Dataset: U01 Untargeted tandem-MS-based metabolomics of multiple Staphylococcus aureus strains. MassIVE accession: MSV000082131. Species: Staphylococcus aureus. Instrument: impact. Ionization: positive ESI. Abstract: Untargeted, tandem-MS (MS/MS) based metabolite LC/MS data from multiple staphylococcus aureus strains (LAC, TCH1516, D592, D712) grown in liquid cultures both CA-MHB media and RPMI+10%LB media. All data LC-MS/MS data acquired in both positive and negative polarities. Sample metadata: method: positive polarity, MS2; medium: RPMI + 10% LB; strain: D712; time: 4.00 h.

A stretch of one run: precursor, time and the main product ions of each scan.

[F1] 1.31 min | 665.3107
173.1305 5
189.0851 7
217.0801 18
346.1223 5
415.1515 14
433.1477 8
477.9851 4
500.2236 4
528.2263 7
539.9427 4
540.0093 7
621.9212 8
622.0280 100
622.9402 4
622.9884 6
623.0292 10

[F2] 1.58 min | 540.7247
86.1008 9
103.0518 8
130.0476 16
133.0600 10
133.0780 7
147.0722 12
154.0622 10
154.0965 10
163.8277 7
171.0768 12
171.1198 9
181.0586 9
185.0482 11
189.0903 12
201.1219 100
202.0813 8
202.1206 10
217.0727 11
227.0591 9
229.1205 12
244.1175 9
245.0795 13
245.1084 18
246.1134 8
256.0888 20
262.1200 11
263.1014 9
265.0844 9
328.1108 12
342.1668 24
355.1329 12
362.1799 7
388.1665 10
391.1469 8
391.6595 12
408.1777 8

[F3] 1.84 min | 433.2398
130.0572 3
132.0852 4
132.0998 3
136.0750 3
138.0373 5
138.0543 13
152.1505 3
166.9991 4
169.0757 3
171.0819 3
178.0543 3
195.0789 3
202.0941 3
203.1443 3
211.1105 3
215.0965 5
217.0737 3
221.0988 3
227.1124 3
229.1557 3
235.1092 8
237.0108 3
239.1392 22
240.1495 6
245.1140 3
249.0938 4
291.0158 3
292.1725 3
299.1890 3
310.8466 3
334.1567 7
336.1898 62
337.1942 12
387.2293 3
405.2632 5
433.2444 100

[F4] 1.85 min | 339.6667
83.0388 5
110.0730 4
110.0892 5
137.1066 5
161.0831 5
165.0722 8
180.0773 20
189.0732 4
190.0629 11
191.0607 6
194.0748 5
213.1307 4
217.0684 24
235.0833 100
236.0862 14
246.1030 4
259.0752 4
276.0376 4
281.0850 5
287.0818 4
294.1378 4
304.1015 53
305.0880 8
305.1293 6
306.1183 6
322.1202 16
323.1156 5
323.1502 9

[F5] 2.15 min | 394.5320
82.0717 10
84.0426 21
84.0771 28
102.0527 12
110.0738 88
116.0685 16
129.1018 28
131.1129 11
138.0594 12
139.0735 11
139.0879 9
147.0934 9
148.0603 34
178.1349 53
187.1066 22
196.1083 10
199.0633 14
199.1147 13
212.1407 10
223.1042 11
223.1579 100
226.0787 11
227.0697 26
239.1481 22
240.1325 19
245.0749 12
251.1503 47
268.1758 9
287.1498 10
295.1716 11
351.1674 11
361.1940 32
362.1964 13
376.1859 18
379.1961 26
382.2128 11

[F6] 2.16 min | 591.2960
110.0710 39
111.0745 14
129.1062 12
157.0951 12
185.0896 18
187.1068 11
209.0518 11
217.1147 11
218.1276 12
223.1550 64
226.1256 11
227.1044 21
235.0933 30
239.1529 20
240.1376 19
242.1286 9
245.0807 11
251.1495 34
252.1524 21
303.1669 11
314.1308 13
318.6805 9
332.1421 100
333.1473 16
344.1829 12
350.1878 12
361.1962 20
362.2139 10
376.1788 12
411.7146 9
424.7091 20
425.2330 14
425.7195 13
444.2499 12
501.2527 16
591.3005 43

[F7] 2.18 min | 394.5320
84.0459 43
86.0945 13
102.0528 24
110.0694 100
115.0951 11
128.0800 16
129.0684 10
129.0952 9
130.0484 18
131.0552 11
131.1169 10
136.0493 10
138.1294 10
178.1307 56
181.0617 16
197.1166 10
205.1017 10
208.0988 11
212.1405 11
217.1153 10
223.1589 94
224.1483 13
226.1271 11
227.0619 23
234.1202 11
239.1407 12
240.1253 25
250.1565 10
251.1455 47
283.1331 10
309.6803 20
344.1790 10
345.1825 11
361.2029 35
362.1802 18
369.1864 11

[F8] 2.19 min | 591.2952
110.0695 54
127.0894 12
129.0994 18
157.0930 22
178.1381 25
185.0770 19
185.0997 28
187.1081 16
217.0778 15
217.1214 11
223.1525 80
224.1595 19
235.0896 42
240.1394 13
251.1486 59
299.2228 12
305.1900 12
314.1363 13
332.1483 100
344.1626 27
361.2056 37
362.2027 14
367.2033 14
376.1882 18
379.2137 16
396.2271 13
412.2204 13
424.7181 27
425.1994 15
425.7156 13
468.2280 19
501.2329 12
555.2698 14
582.3051 13
583.2834 13
591.3038 42

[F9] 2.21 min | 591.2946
110.0711 67
116.0738 12
129.1017 21
130.1088 12
148.0649 10
157.0965 21
185.0940 22
217.0851 11
223.1557 69
224.1634 16
235.0891 40
240.1346 28
242.1522 12
251.1460 44
269.1447 10
309.6767 16
315.1523 13
332.1435 100
333.1387 13
344.1785 10
361.1924 50
376.1921 18
379.1928 11
411.7178 11
424.7183 29
425.6847 11
425.7192 27
460.2433 12
472.2632 13
484.1895 14
493.0833 18
501.2378 19
502.1625 11
522.2034 11
554.2808 10
572.3575 10

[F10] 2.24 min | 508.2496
86.0975 8
102.0553 8
110.0716 100
111.0747 11
129.1016 6
138.0662 7
143.1229 7
166.0662 13
195.1070 7
197.1214 10
203.1024 7
209.1026 25
213.1284 13
215.1458 6
227.1128 77
228.0952 7
228.1167 8
235.1549 6
245.0729 8
254.1468 6
263.1041 10
264.0989 6
265.1214 11
283.1477 6
310.1762 18
311.1829 6
373.2034 13
383.1878 6
391.2120 62
392.2192 8
407.2552 6
419.1994 48
420.2017 7
437.2250 12
490.2362 9
508.2421 69

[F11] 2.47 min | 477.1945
102.0566 5
138.0528 6
215.1426 13
235.0706 15
237.1220 40
238.1291 6
263.0684 17
281.0784 17
360.1241 4
378.1310 75
379.1316 13
394.0948 5
447.1735 3
477.2006 100

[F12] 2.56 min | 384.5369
84.0453 10
101.0732 5
110.0723 100
155.0938 46
166.0627 10
181.0963 6
183.1495 10
191.0834 6
202.1078 8
207.1252 14
209.0918 5
211.1426 5
217.1174 16
219.1134 6
221.1046 12
226.1181 6
235.1203 39
237.1266 18
238.1306 6
249.1008 25
251.1224 5
252.1499 9
259.1399 26
266.1257 75
267.1269 12
300.1453 7
301.1570 6
302.1661 9
315.1588 9
318.1602 6
328.1450 9
341.1780 5
345.1717 7
346.1547 6
363.1795 31
364.1856 6

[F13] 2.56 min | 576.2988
84.0443 5
110.0725 14
120.0815 12
126.0550 6
155.0950 17
183.1516 6
195.1077 6
215.1429 5
217.1214 86
218.1247 8
226.1205 13
235.1220 29
236.1257 5
245.1313 10
249.1012 10
259.1354 7
266.1269 37
267.1296 7
314.1725 100
315.1716 30
331.1622 19
332.1669 5
363.1800 32
363.6833 5
364.1785 8
391.1821 6
405.7235 8
406.2265 5
419.7235 11
420.2207 8
428.2159 28
429.2186 10
500.2388 14
501.2474 6
573.3176 11
576.3064 5

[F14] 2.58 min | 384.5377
83.0635 4
101.0721 11
110.0721 100
111.0757 7
138.0662 7
155.0930 60
166.0605 7
181.0985 8
183.1487 9
199.1084 9
202.1107 5
207.1245 20
208.1096 8
209.0979 6
217.1184 27
221.1015 7
235.1208 31
236.1208 5
237.1261 14
248.1165 8
249.0994 24
252.1447 5
259.1347 34
266.1258 75
267.1295 8
294.1203 4
296.1612 8
300.1467 8
315.1565 10
317.1787 4
328.1399 7
345.1670 9
346.1554 6
363.1783 30
364.1800 4

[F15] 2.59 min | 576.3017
101.0727 9
110.0716 29
120.0793 6
155.0938 12
166.0617 5
183.1493 11
195.1126 10
216.1399 7
217.1218 94
218.1211 8
226.1193 11
230.1112 7
231.1172 7
232.1242 5
235.1193 38
236.1240 8
237.1259 5
245.1277 11
249.0978 14
252.1493 5
259.1365 14
266.1252 41
267.1309 5
296.1664 5
314.1719 100
315.1634 17
331.1620 16
363.1796 37
364.1803 8
391.1741 7
405.7206 7
419.7183 15
428.2139 21
500.2356 17
545.3234 6
573.3137 15

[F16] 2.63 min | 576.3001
110.0705 12
120.0803 9
155.0929 21
183.1453 7
195.1145 11
199.1063 5
207.1253 8
215.1395 6
216.0993 5
217.1201 93
218.1262 5
226.1190 6
235.1198 38
237.1228 5
245.1259 12
249.0990 13
259.1411 13
266.1257 38
267.1289 7
314.1710 100
315.1708 20
331.1616 15
345.1700 5
363.1779 37
364.1760 5
391.1680 5
405.7226 8
419.7206 8
428.2136 13
429.2094 5
500.2400 14
501.2440 5
517.2574 5
573.3138 12
574.3132 7
576.2953 7

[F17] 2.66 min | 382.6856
101.0723 14
110.0714 100
147.1151 10
155.0932 50
166.0611 10
167.0819 16
178.0500 7
180.1153 7
181.0966 10
183.1504 23
191.0804 7
195.0758 15
196.0609 11
199.1057 7
207.1239 30
209.0964 6
213.0868 7
217.1194 27
221.1008 8
235.1179 43
237.1252 12
244.1652 33
248.1126 9
249.0960 34
259.1325 35
266.1235 59
267.1228 10
296.1596 11
300.1433 9
301.1496 8
315.1503 13
317.1717 6
328.1459 9
345.1661 11
346.1555 10
363.1792 34

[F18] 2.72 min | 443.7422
86.0999 7
110.0717 22
155.0916 6
166.0611 10
171.1110 7
173.1302 5
183.1484 11
185.1629 6
189.0853 6
195.1209 11
199.1112 16
201.1246 21
207.0965 6
207.1248 6
208.1064 8
213.0901 8
213.1238 16
217.1194 70
218.1240 13
226.1179 11
235.1178 100
236.1271 9
244.1622 16
247.1188 5
250.1039 6
252.1454 7
266.1252 23
276.1051 11
294.1170 12
296.1612 8
314.1676 43
315.1742 6
339.2009 8
363.1793 41
364.1860 11
391.1744 23

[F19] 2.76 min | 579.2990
110.0711 5
155.0908 4
199.1096 4
209.0904 4
217.1178 100
218.1191 7
226.1196 8
231.0992 6
235.1202 7
249.0992 4
266.1269 12
301.1543 4
314.1727 21
315.1702 4
337.1477 9
354.1834 6
363.1748 11
469.2039 8
579.2977 5

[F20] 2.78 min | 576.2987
110.0709 13
120.0796 8
126.0552 4
155.0886 6
167.1142 5
183.1467 6
195.1123 6
209.0899 10
217.0852 5
217.1194 100
218.1305 8
226.1205 17
234.1071 5
235.1201 18
236.1250 5
245.1308 16
249.0999 6
266.1269 23
267.1233 4
314.1709 54
315.1604 11
331.1593 19
337.1537 7
339.2024 5
354.1797 4
363.1756 25
363.6723 4
364.1736 6
405.7210 5
420.2215 5
428.2149 26
429.2172 6
456.7437 6
469.2087 6
500.2346 6
573.3193 8

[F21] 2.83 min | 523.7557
110.0705 14
129.0675 4
129.1018 24
133.0609 15
147.0775 4
182.0455 6
183.1478 7
197.1659 5
199.1053 7
203.1013 8
217.1174 100
218.1210 7
226.0847 8
226.1199 10
227.0882 5
227.1204 10
231.0966 13
244.0913 12
244.1275 20
248.1594 6
283.1436 5
309.1526 9
314.1753 18
315.1718 6
327.1604 5
345.1802 9
348.1639 6
355.1647 5
359.1228 6
359.2006 5
376.1496 7
394.1578 14
424.2040 4
436.1899 5
474.1900 5
490.2827 10

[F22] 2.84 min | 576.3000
120.0781 18
126.0557 12
129.0999 11
155.0918 22
195.1104 13
198.1224 15
201.1241 8
209.0974 8
216.0931 13
217.0898 14
217.1208 70
218.1237 20
226.1182 16
234.1119 12
235.1193 29
245.1286 30
249.0953 10
259.1348 15
266.1221 31
296.1598 8
314.1671 100
315.1699 19
323.1684 9
331.1595 55
332.1662 14
339.1986 8
345.1720 10
363.1751 37
363.6777 11
364.1749 8
419.7207 14
420.2164 10
428.2171 54
429.2168 18
500.2393 13
573.3011 12

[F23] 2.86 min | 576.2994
110.0714 10
120.0806 32
126.0564 11
129.1033 12
155.0927 18
183.1499 8
195.1094 13
198.1223 8
201.1322 8
209.0912 10
216.0989 8
217.0804 17
217.1204 100
218.1194 13
226.1179 39
234.1103 9
235.1179 26
237.1238 7
245.1266 29
259.1342 9
266.1234 35
267.1283 12
314.1315 9
314.1697 85
315.1671 20
331.1599 54
363.1752 38
391.1700 10
419.7199 8
420.2138 8
428.2107 61
429.2203 23
468.2453 6
471.2135 7
500.2284 12
573.3091 17

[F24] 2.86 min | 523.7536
110.0713 45
129.1015 28
133.0604 20
134.0680 9
170.0451 13
183.1492 10
195.1110 12
198.0865 8
199.1084 13
201.1222 10
213.1257 8
217.1181 100
219.1077 8
227.0675 8
227.1136 38
229.1166 17
230.1173 8
231.0986 12
242.1825 8
244.0917 13
244.1297 15
245.1148 45
246.1181 17
259.0945 8
283.1329 8
299.0865 9
314.1673 19
348.1543 23
359.1155 9
376.1451 21
394.1564 76
395.1681 20
436.1785 11
443.2225 8
454.1941 8
456.2003 10

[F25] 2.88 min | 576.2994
110.0717 27
120.0818 31
155.0930 17
183.1478 14
195.1127 15
198.1329 10
216.1005 13
217.0835 25
217.1229 88
218.1315 14
226.1178 29
234.1081 15
235.1173 33
245.1280 54
249.0983 10
266.1287 25
295.0929 17
314.1707 100
315.1506 17
315.1713 20
323.1770 9
331.1612 49
332.1558 11
363.1775 26
391.1762 11
406.2209 13
419.7205 20
420.2265 15
428.2132 91
429.2144 23
471.2417 8
500.2310 14
501.2299 11
517.2610 12
573.3120 15
574.3218 15

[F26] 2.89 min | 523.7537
84.0788 7
102.0561 5
110.0729 15
129.1016 30
133.0611 13
181.0942 7
185.1287 6
199.1057 13
201.1223 25
202.1306 6
209.0952 9
215.1415 6
217.1182 100
218.1208 15
226.1204 10
227.1100 17
229.1181 17
231.0971 13
244.0928 21
244.1298 13
245.1137 60
246.1193 9
259.0939 10
283.1337 6
309.1558 5
314.1750 7
345.1773 6
346.1650 9
355.1965 6
358.1564 6
359.1159 10
372.1891 7
394.1550 13
436.1830 7
443.2074 6
487.2164 9

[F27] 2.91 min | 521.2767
102.0521 6
129.1015 32
130.0495 6
133.0607 20
167.1168 7
183.1492 6
197.1283 10
197.1645 6
199.1094 11
201.1226 32
203.1041 7
213.1162 6
215.1389 7
216.0996 9
217.1181 100
218.1217 13
226.1552 7
227.1110 14
229.1201 14
230.1246 6
231.0961 7
241.0831 7
242.1857 5
244.0920 22
244.1271 20
245.1122 65
246.1199 11
259.0934 16
261.1226 6
314.1696 8
327.1653 5
359.1232 11
394.1485 6
443.2105 10
474.2254 7
487.2184 7

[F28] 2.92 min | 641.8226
110.0707 5
195.1146 5
212.1043 4
217.1189 62
218.1251 7
235.1193 19
252.0809 4
266.1261 10
269.1066 30
270.1057 4
314.1712 100
315.1741 15
363.1760 14
364.1821 4
366.1686 6
380.1720 15
380.6752 7
381.1717 7
391.1740 7
397.1653 24
398.1646 5
428.6954 6
429.2010 4
471.2405 5
485.2375 11
545.3237 6
573.3090 7
631.2798 8
641.8245 9

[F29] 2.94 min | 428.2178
101.0709 19
110.0709 62
155.0927 33
166.0603 39
181.0962 12
183.1497 21
196.0916 14
199.1084 15
207.1238 23
209.0961 11
217.1182 58
235.1201 50
241.1111 16
249.0995 15
252.0795 30
266.1257 48
267.1254 12
269.1075 100
270.1099 11
276.1062 13
294.1220 11
296.1625 17
300.1440 10
302.1473 37
314.1677 12
315.1478 14
316.1442 15
324.6529 27
346.1543 11
363.1785 41
366.1719 12
380.1711 66
380.6699 27
391.1733 16
397.1661 79
398.1678 13

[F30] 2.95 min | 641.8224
110.0729 9
166.0600 6
183.1480 6
199.1073 5
212.1038 16
217.1183 77
218.1183 9
235.1194 23
244.1308 7
266.1256 10
269.1071 34
270.1097 6
272.1667 5
294.1182 5
302.1438 5
314.1715 100
315.1727 19
324.6573 13
327.1685 9
363.1785 18
366.1802 10
380.1721 24
380.6770 14
381.1776 6
391.1718 5
397.1709 22
428.7070 5
429.1988 5
471.2481 5
485.2375 8
545.3151 7
573.3164 8
574.3076 5
631.2854 6
631.3269 5
641.8206 10
